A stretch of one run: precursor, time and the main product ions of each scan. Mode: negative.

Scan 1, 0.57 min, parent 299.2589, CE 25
weak: [110.943 115.920 116.928 197.856 199.871 222.840]
strong: [199.851 299.258]

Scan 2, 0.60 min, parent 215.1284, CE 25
weak: [214.961 214.971 215.048 215.059 215.128]
strong: [215.009]

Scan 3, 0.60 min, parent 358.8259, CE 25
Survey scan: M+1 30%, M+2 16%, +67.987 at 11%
weak: [115.920 168.050 199.871 229.880 300.784 301.211 318.799]
strong: [199.850]

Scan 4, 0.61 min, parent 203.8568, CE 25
weak: [99.925 125.073 164.177 178.050]
strong: [100.925 203.858]

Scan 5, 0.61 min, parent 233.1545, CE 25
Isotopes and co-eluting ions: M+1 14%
weak: [97.065 159.065 188.941 197.856]
strong: [233.154]

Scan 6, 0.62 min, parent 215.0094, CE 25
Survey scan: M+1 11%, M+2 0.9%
weak: [214.970 215.048 215.058 215.128]
strong: [215.009]

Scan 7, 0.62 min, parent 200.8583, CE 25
weak: [99.925]
strong: [200.858]

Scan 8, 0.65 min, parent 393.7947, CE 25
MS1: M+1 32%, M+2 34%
strong: [104.077 106.849 199.851 207.962 280.024 301.207]

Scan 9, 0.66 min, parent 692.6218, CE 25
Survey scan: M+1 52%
strong: [227.782 301.204 301.241 498.127 646.619]

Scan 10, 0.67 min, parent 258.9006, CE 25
strong: [99.925 200.858]

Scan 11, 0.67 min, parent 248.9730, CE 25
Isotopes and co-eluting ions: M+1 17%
weak: [112.985]
strong: [248.973]

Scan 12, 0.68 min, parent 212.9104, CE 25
weak: [169.086 169.123 195.102]
strong: [118.923 212.910]

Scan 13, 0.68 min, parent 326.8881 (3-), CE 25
weak: [87.665 139.385 158.033 236.105 293.802 440.946]
strong: [100.932 115.920 144.923 158.975 200.857 222.840 229.509 283.242]

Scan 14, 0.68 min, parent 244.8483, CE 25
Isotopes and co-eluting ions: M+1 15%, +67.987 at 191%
weak: [83.975 116.920 144.910 159.975 196.847 216.846]
strong: [99.925 200.858 201.849]

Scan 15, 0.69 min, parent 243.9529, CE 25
weak: [100.932 107.050 185.863 201.866 203.874 217.899 219.998 231.276 235.874]
strong: [115.920 158.975 199.851 200.851 215.846]

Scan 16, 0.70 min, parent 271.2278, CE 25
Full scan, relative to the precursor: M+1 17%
weak: [225.223]
strong: [271.228]

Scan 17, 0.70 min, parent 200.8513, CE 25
strong: [99.925]

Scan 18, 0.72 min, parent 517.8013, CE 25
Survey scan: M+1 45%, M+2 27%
strong: [111.129 162.146 164.024 199.851 200.858 299.776 301.227 354.869 404.395]

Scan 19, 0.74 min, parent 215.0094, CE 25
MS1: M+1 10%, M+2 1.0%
weak: [214.961 214.970 215.048 215.059 215.128]
strong: [215.009]

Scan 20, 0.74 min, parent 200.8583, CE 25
weak: [99.925]
strong: [200.858]

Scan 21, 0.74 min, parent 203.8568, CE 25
weak: [100.925 109.017 160.039]
strong: [203.857]

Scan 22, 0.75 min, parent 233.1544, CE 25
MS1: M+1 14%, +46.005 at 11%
weak: [97.065 100.924 110.124 116.920 159.065 188.942 189.055]
strong: [233.154]

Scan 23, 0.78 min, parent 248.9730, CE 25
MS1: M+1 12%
weak: [249.037 249.114 249.150]
strong: [248.973]

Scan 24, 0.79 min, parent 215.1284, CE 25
weak: [214.960 215.048 215.058 215.128]
strong: [215.009]

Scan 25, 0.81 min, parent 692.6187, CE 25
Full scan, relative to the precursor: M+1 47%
strong: [90.636 103.106 126.231 227.433 301.230 386.748]

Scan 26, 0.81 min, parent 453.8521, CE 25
strong: [123.000 151.035 199.851 228.171 228.192 291.762 301.219]

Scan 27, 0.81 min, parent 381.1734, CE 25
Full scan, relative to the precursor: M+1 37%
strong: [110.938 127.125 301.224 312.313 314.218 381.175]

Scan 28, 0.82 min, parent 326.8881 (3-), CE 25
weak: [79.451 98.277 110.940 131.407 466.478 886.505]
strong: [100.932 115.920 144.923 158.975 200.857 222.841 229.512 283.242]

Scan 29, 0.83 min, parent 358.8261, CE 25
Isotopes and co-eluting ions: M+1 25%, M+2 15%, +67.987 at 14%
weak: [110.943 115.920 159.065 190.180 197.238 209.179 226.919 226.946 226.969 282.209 301.218 332.885]
strong: [199.850]

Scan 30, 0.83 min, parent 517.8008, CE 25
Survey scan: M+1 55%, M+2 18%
strong: [100.329 127.177 199.851 206.923 217.279 251.533 294.689]

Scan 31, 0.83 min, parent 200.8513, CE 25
strong: [99.925]

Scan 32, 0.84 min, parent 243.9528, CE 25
weak: [99.925 100.933 116.928 185.863 200.831 200.872 201.866 203.874 217.902]
strong: [115.920 158.975 199.850 200.851 215.845]

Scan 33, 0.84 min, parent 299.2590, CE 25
weak: [115.919 116.928 158.974 187.941 222.840]
strong: [197.856 199.850 299.259]

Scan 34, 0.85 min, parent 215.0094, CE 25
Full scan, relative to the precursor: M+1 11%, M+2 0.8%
weak: [214.960 215.049 215.058 215.127]
strong: [215.009]

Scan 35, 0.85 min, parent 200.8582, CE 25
weak: [99.925]
strong: [200.858]

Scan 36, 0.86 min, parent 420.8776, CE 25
strong: [94.078 110.954 200.852 202.855 229.109 229.130 234.744 278.781 301.221]

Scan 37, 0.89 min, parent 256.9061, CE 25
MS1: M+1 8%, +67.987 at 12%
weak: [97.930 99.925 116.928 198.895 210.949 213.819 220.844 228.960 230.932]
strong: [198.864]

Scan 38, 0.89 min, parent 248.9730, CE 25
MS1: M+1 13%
weak: [112.984 227.946]
strong: [248.973]

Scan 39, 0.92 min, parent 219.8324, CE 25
weak: [129.867 161.842 161.857 181.925 183.856 201.866]
strong: [160.841 215.845]

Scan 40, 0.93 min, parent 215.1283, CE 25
strong: [125.872 157.862 179.927 215.127]

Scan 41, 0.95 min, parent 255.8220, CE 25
weak: [112.985 166.017 196.028 197.895 217.850 255.822]
strong: [124.006 219.845]

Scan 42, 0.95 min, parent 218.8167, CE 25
weak: [83.049 88.039 135.030 145.050 168.058 175.075 186.126]
strong: [151.025 160.841 218.818]

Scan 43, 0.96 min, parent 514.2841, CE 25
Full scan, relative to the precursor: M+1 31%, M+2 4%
weak: [128.567]
strong: [514.284]

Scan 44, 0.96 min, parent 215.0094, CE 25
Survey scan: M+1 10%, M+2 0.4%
weak: [215.049 215.058 215.128]
strong: [215.009]

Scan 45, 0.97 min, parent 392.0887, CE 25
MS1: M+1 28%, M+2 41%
weak: [110.940 255.897 381.234]
strong: [124.007 226.999 301.227]

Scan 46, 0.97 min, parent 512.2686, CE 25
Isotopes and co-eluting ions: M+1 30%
weak: [128.064 128.076]
strong: [512.268]

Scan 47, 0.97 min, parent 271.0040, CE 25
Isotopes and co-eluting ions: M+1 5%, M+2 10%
weak: [135.030 271.004]
strong: [124.006]

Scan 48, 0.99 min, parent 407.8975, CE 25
weak: [271.282]
strong: [111.019 118.903 124.006 164.071 186.055 189.070 200.055 218.081 229.808 243.063 247.066 307.083 362.211]

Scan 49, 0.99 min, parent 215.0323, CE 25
strong: [89.023]

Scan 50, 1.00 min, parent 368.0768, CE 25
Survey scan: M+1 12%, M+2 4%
weak: [79.956]
strong: [124.006]

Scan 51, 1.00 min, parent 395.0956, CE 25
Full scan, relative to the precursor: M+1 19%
weak: [75.881 107.050 116.070 124.006 151.039 168.073 174.955 310.142 311.050]
strong: [151.026 243.062]

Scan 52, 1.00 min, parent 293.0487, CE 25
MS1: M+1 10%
weak: [135.031 157.012 157.036 220.147 221.154 225.000 257.078]
strong: [112.985 236.105]

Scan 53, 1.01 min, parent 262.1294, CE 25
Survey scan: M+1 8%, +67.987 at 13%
weak: [172.097 202.108 226.107]
strong: [101.023 130.086]

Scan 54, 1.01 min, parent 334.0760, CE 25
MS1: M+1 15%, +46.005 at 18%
weak: [89.023 181.965 244.067 301.223]
strong: [112.985 124.006]

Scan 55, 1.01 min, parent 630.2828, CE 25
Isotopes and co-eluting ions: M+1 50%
weak: [100.933 110.960 112.985 144.923 229.206 389.467 413.921 467.189 569.445]
strong: [115.920 158.975]

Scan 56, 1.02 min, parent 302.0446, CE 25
strong: [124.050 127.050 145.024 151.025 196.146 226.120 227.286 240.134 242.080]

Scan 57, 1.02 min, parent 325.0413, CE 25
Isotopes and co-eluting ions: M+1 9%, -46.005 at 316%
weak: [173.007 240.996 267.073]
strong: [151.025]

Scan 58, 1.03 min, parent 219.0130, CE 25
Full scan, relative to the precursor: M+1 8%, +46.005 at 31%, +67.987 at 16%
strong: [135.030 151.025]

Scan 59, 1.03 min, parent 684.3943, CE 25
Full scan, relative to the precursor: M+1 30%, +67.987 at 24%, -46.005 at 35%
weak: [227.114 301.206 411.239 453.283 484.311 606.367]
strong: [638.389]

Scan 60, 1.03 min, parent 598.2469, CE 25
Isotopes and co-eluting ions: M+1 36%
weak: [97.089 112.984 115.919 124.006 158.975 194.158 227.252 227.276 228.915 301.225 502.377 566.353]
strong: [514.284]

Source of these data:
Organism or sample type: Mus musculus
MS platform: Thermo Q Exactive Plus Orbitrap
This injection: material: liver; genotype: wild type; treatment: 24 h fasting, no NAC; method: negative mode, reversed phase C18; chromatography: Reversed phase; ACQUITY UPLC CSH C18 (100 x 2.1mm,1.7um)
Study: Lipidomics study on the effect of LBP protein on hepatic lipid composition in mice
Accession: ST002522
